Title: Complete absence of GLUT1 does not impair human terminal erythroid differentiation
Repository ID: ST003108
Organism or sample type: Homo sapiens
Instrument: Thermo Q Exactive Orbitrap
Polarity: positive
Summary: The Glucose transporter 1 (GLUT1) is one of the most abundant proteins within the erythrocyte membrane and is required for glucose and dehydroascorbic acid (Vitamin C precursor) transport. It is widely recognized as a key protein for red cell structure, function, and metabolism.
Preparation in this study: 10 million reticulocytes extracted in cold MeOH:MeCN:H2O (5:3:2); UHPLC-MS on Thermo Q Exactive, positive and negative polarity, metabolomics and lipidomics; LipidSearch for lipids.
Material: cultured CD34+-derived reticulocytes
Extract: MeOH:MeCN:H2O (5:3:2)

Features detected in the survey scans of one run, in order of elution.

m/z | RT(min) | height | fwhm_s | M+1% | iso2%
809.6562 | 3.29 | 5.6e3 | 16 | - | -
87.0924 | 3.30 | 1.6e5 | 2 | - | -
126.1028 | 3.30 | 1.1e5 | 3 | - | -
128.1185 | 3.30 | 6.2e4 | 4 | - | -
70.0661 | 3.30 | 4.9e4 | 2 | - | -
99.0923 | 3.30 | 4.4e4 | 4 | - | -
113.1078 | 3.30 | 3.7e4 | 12 | - | -
155.1292 | 3.30 | 3.0e4 | 3 | - | -
140.1183 | 3.30 | 2.4e4 | 2 | - | -
101.1079 | 3.30 | 2.0e4 | 4 | - | -
114.1030 | 3.30 | 1.6e4 | 2 | - | -
125.1076 | 3.30 | 1.6e4 | 4 | - | -
194.1402 | 3.30 | 1.1e4 | 12 | - | -
835.6625 | 3.31 | 5.6e3 | 5 | - | -
367.3358 | 3.33 | 2.8e4 | 4 | 34 | -
504.3059 | 3.33 | 1.2e4 | 16 | - | -
595.4330 | 3.33 | 1.1e4 | 4 | - | -
842.5233 | 3.33 | 7.6e3 | 20 | - | -
306.8191 | 3.33 | 6.6e3 | 16 | - | -
874.5502 | 3.33 | 6.3e3 | 11 | - | -
526.2882 | 3.33 | 5.7e3 | 12 | - | -
429.3187 | 3.33 | 5.6e3 | 23 | - | -
350.3264 | 3.33 | 5.6e3 | 19 | - | -
482.3241 | 3.33 | 2.3e4 | 16 | 27 | -
744.5852 | 3.33 | 2.2e4 | 3 | - | -
354.3184 | 3.33 | 8.4e3 | 30 | - | -
243.9417 | 3.33 | 7.5e3 | 17 | - | -
900.5680 | 3.33 | 7.0e3 | 15 | - | -
170.1539 | 3.33 | 6.9e3 | 34 | - | -
242.9255 | 3.35 | 1.5e4 | 19 | - | -
439.3180 | 3.35 | 5.4e3 | 2 | - | -
336.3260 | 3.36 | 3.5e4 | 3 | 22 | -
700.5567 | 3.36 | 1.5e4 | 2 | - | -
420.8849 | 3.36 | 7.5e3 | 15 | - | -
274.8812 | 3.36 | 6.0e3 | 13 | - | -
971.5857 | 3.37 | 2.1e4 | 3 | 70 | -
966.6302 | 3.37 | 1.6e4 | 3 | 55 | -
241.1409 | 3.37 | 9.2e3 | 34 | - | -
202.1089 | 3.38 | 6.6e3 | 12 | - | -
124.0509 | 3.39 | 3.4e4 | 4 | - | -
138.0663 | 3.39 | 2.3e4 | 9 | - | -
135.0792 | 3.39 | 2.0e4 | 8 | - | -
150.1028 | 3.39 | 1.7e4 | 9 | - | -
149.0823 | 3.39 | 1.4e4 | 10 | - | -
175.0981 | 3.39 | 1.2e4 | 5 | - | -
177.1136 | 3.39 | 1.0e4 | 8 | - | -
200.0932 | 3.39 | 9.5e3 | 7 | - | -
163.9072 | 3.39 | 6.1e3 | 18 | - | -
128.0821 | 3.39 | 5.7e3 | 5 | - | -
148.9354 | 3.39 | 1.9e4 | 18 | - | -
284.2949 | 3.39 | 1.3e4 | 3 | - | -
294.9389 | 3.39 | 8.0e3 | 18 | - | -
783.0673 | 3.39 | 7.1e3 | 14 | - | -
380.2558 | 3.39 | 6.5e3 | 34 | - | -
168.1133 | 3.39 | 6.3e3 | 6 | - | -
226.9515 | 3.40 | 1.8e5 | 18 | - | -
362.9262 | 3.40 | 1.0e4 | 17 | - | -
430.9137 | 3.40 | 7.0e3 | 15 | - | -
254.8237 | 3.40 | 5.5e3 | 13 | - | -
184.0580 | 3.41 | 1.7e5 | 38 | - | -
216.9228 | 3.41 | 1.5e5 | 17 | - | -
208.8910 | 3.41 | 2.3e4 | 17 | - | -
140.9036 | 3.41 | 1.4e4 | 18 | - | -
270.9776 | 3.41 | 9.4e3 | 18 | - | -
316.8479 | 3.41 | 9.3e3 | 17 | - | -
443.1369 | 3.41 | 7.2e3 | 17 | - | -
200.9723 | 3.41 | 7.1e3 | 29 | - | -
284.9101 | 3.41 | 6.9e3 | 14 | - | -
342.8689 | 3.41 | 6.5e3 | 13 | - | -
668.5946 | 3.41 | 5.9e3 | 4 | - | -
131.1626 | 3.41 | 5.9e3 | 16 | - | -
151.1312 | 3.41 | 5.5e3 | 16 | - | -
171.0996 | 3.41 | 5.4e3 | 11 | - | -
213.1096 | 3.42 | 9.6e4 | 35 | - | -
206.8940 | 3.42 | 3.1e4 | 17 | - | -
138.9065 | 3.42 | 1.9e4 | 18 | - | -
233.1148 | 3.42 | 1.8e4 | 36 | - | -
255.0586 | 3.42 | 1.5e4 | 32 | - | -
196.8651 | 3.42 | 1.0e4 | 17 | - | -
559.1312 | 3.42 | 7.3e3 | 23 | - | -
212.0530 | 3.42 | 7.1e3 | 19 | - | -
824.5509 | 3.42 | 6.5e3 | 17 | - | -
344.0588 | 3.42 | 6.3e3 | 33 | - | -
864.5245 | 3.42 | 5.9e3 | 34 | - | -
243.1355 | 3.42 | 5.6e3 | 6 | - | -
100.0637 | 3.43 | 2.2e5 | 9 | - | -
72.0691 | 3.43 | 1.4e5 | 9 | - | -
96.0563 | 3.43 | 3.0e4 | 8 | - | -
137.0823 | 3.43 | 2.6e4 | 9 | - | -
96.0689 | 3.43 | 1.7e4 | 9 | - | -
568.4785 | 3.43 | 1.3e4 | 3 | - | -
115.5740 | 3.43 | 9.3e3 | 25 | - | -
75.0562 | 3.43 | 9.2e3 | 10 | - | -
79.0299 | 3.43 | 8.6e3 | 6 | - | -
955.5899 | 3.43 | 8.6e3 | 2 | - | -
94.0532 | 3.43 | 7.5e3 | 7 | - | -
139.0980 | 3.43 | 6.4e3 | 7 | - | -
139.0867 | 3.43 | 5.8e3 | 4 | - | -
163.0980 | 3.44 | 9.1e4 | 7 | 9 | -
169.1449 | 3.44 | 1.1e4 | 12 | - | -
191.1279 | 3.44 | 8.3e3 | 32 | - | -
171.1856 | 3.44 | 6.5e3 | 13 | - | -
602.4881 | 3.44 | 5.4e3 | 19 | - | -
140.0819 | 3.45 | 1.5e5 | 9 | 6 | -
179.0928 | 3.45 | 1.2e5 | 9 | 8 | -
112.0874 | 3.45 | 1.0e5 | 18 | - | -
111.0922 | 3.45 | 8.2e4 | 9 | 8 | -
122.0716 | 3.45 | 8.2e4 | 9 | - | -
218.9198 | 3.45 | 5.0e4 | 17 | - | -
136.0871 | 3.45 | 4.8e4 | 9 | - | -
110.0718 | 3.45 | 4.5e4 | 9 | - | -
153.1136 | 3.45 | 4.2e4 | 7 | - | -
135.0030 | 3.45 | 3.3e4 | 19 | - | -
109.0765 | 3.45 | 2.6e4 | 13 | - | -
138.1027 | 3.45 | 2.5e4 | 9 | - | -
148.0870 | 3.45 | 2.4e4 | 12 | - | -
107.0609 | 3.45 | 2.2e4 | 3 | - | -
120.0560 | 3.45 | 2.1e4 | 10 | - | -
121.0638 | 3.45 | 1.8e4 | 5 | - | -
152.0820 | 3.45 | 1.7e4 | 9 | - | -
524.4519 | 3.45 | 1.7e4 | 3 | - | -
167.1292 | 3.45 | 1.4e4 | 12 | - | -
152.1184 | 3.45 | 1.4e4 | 9 | - | -
108.0562 | 3.45 | 1.2e4 | 9 | - | -
160.0745 | 3.45 | 1.2e4 | 9 | - | -
352.8975 | 3.45 | 1.2e4 | 16 | - | -
742.5694 | 3.45 | 1.1e4 | 4 | - | -
154.0976 | 3.45 | 1.1e4 | 7 | - | -
86.0802 | 3.45 | 1.0e4 | 8 | - | -
776.5553 | 3.45 | 9.0e3 | 23 | - | -
192.1244 | 3.45 | 8.9e3 | 8 | - | -
84.0564 | 3.45 | 8.5e3 | 7 | - | -
781.5915 | 3.45 | 8.5e3 | 33 | - | -
812.5427 | 3.45 | 8.1e3 | 11 | - | -
227.9549 | 3.45 | 8.0e3 | 16 | - | -
115.0870 | 3.45 | 7.5e3 | 11 | - | -
866.5347 | 3.45 | 7.2e3 | 18 | - | -
137.1074 | 3.45 | 7.0e3 | 29 | - | -
126.0665 | 3.45 | 6.7e3 | 15 | - | -
782.0607 | 3.45 | 6.7e3 | 9 | - | -
200.0931 | 3.45 | 6.0e3 | 3 | - | -
437.3456 | 3.45 | 5.7e3 | 10 | - | -
874.5519 | 3.45 | 5.7e3 | 5 | - | -
218.1038 | 3.45 | 5.6e3 | 3 | - | -
149.0450 | 3.45 | 5.5e3 | 7 | - | -
123.0794 | 3.46 | 7.9e4 | 7 | - | -
82.0534 | 3.46 | 5.2e4 | 11 | - | -
97.0767 | 3.46 | 4.1e4 | 8 | - | -
161.0823 | 3.46 | 1.8e4 | 5 | - | -
71.0613 | 3.46 | 1.8e4 | 14 | - | -
134.0714 | 3.46 | 1.3e4 | 15 | - | -
165.0772 | 3.46 | 9.6e3 | 12 | - | -
84.0452 | 3.46 | 7.6e3 | 16 | - | -
106.9511 | 3.46 | 7.2e3 | 19 | - | -
236.9983 | 3.46 | 7.2e3 | 11 | - | -
103.0872 | 3.46 | 6.7e3 | 3 | - | -
150.9324 | 3.46 | 6.3e3 | 16 | - | -
174.9382 | 3.46 | 6.2e3 | 14 | - | -
139.1231 | 3.46 | 5.5e3 | 8 | - | -
298.3104 | 3.46 | 1.6e4 | 3 | - | -
385.3464 | 3.46 | 1.0e4 | 5 | - | -
256.8207 | 3.46 | 7.8e3 | 15 | - | -
85.0768 | 3.47 | 2.3e5 | 8 | - | -
87.0925 | 3.47 | 7.4e4 | 7 | - | -
98.0719 | 3.47 | 6.6e4 | 9 | - | -
95.0611 | 3.47 | 3.3e4 | 8 | - | -
70.0661 | 3.47 | 2.9e4 | 9 | - | -
68.0504 | 3.47 | 2.4e4 | 8 | - | -
385.1781 | 3.47 | 2.4e4 | 22 | 23 | -
480.4257 | 3.47 | 1.3e4 | 2 | - | -
698.5409 | 3.47 | 1.3e4 | 2 | - | -
496.3394 | 3.47 | 1.1e4 | 15 | - | -
802.5715 | 3.47 | 1.1e4 | 27 | - | -
87.0561 | 3.47 | 1.0e4 | 6 | - | -
119.0899 | 3.47 | 6.8e3 | 32 | - | -
130.0977 | 3.47 | 6.3e3 | 6 | - | -
86.0438 | 3.48 | 1.9e4 | 10 | - | -
174.1277 | 3.48 | 1.2e4 | 89 | - | -
436.3999 | 3.48 | 1.1e4 | 2 | - | -
144.1019 | 3.48 | 5.8e3 | 9 | - | -
475.2973 | 3.48 | 5.8e3 | 4 | - | -
173.0785 | 3.49 | 2.1e4 | 36 | - | -
636.7804 | 3.49 | 7.0e3 | 2 | - | -
621.7701 | 3.50 | 1.2e4 | 3 | 71 | -
654.5149 | 3.50 | 1.1e4 | 2 | - | -
312.3260 | 3.51 | 1.5e4 | 3 | - | -
456.3683 | 3.51 | 1.1e4 | 2 | - | -
461.3234 | 3.51 | 8.5e3 | 2 | - | -
578.3808 | 3.51 | 7.8e3 | 6 | - | -
607.0948 | 3.52 | 1.5e4 | 3 | 78 | -
610.4881 | 3.52 | 8.5e3 | 2 | - | -
703.5467 | 3.52 | 7.7e3 | 17 | - | -
392.3731 | 3.52 | 7.7e3 | 2 | - | -
842.6022 | 3.52 | 6.6e3 | 3 | - | -
797.5851 | 3.52 | 6.4e3 | 6 | - | -
389.1114 | 3.52 | 6.2e3 | 8 | - | -
269.0742 | 3.52 | 5.6e3 | 10 | - | -
816.5872 | 3.52 | 4.0e4 | 6 | - | -
818.6020 | 3.52 | 3.6e4 | 6 | 53 | -
397.2297 | 3.52 | 1.4e4 | 2 | - | -
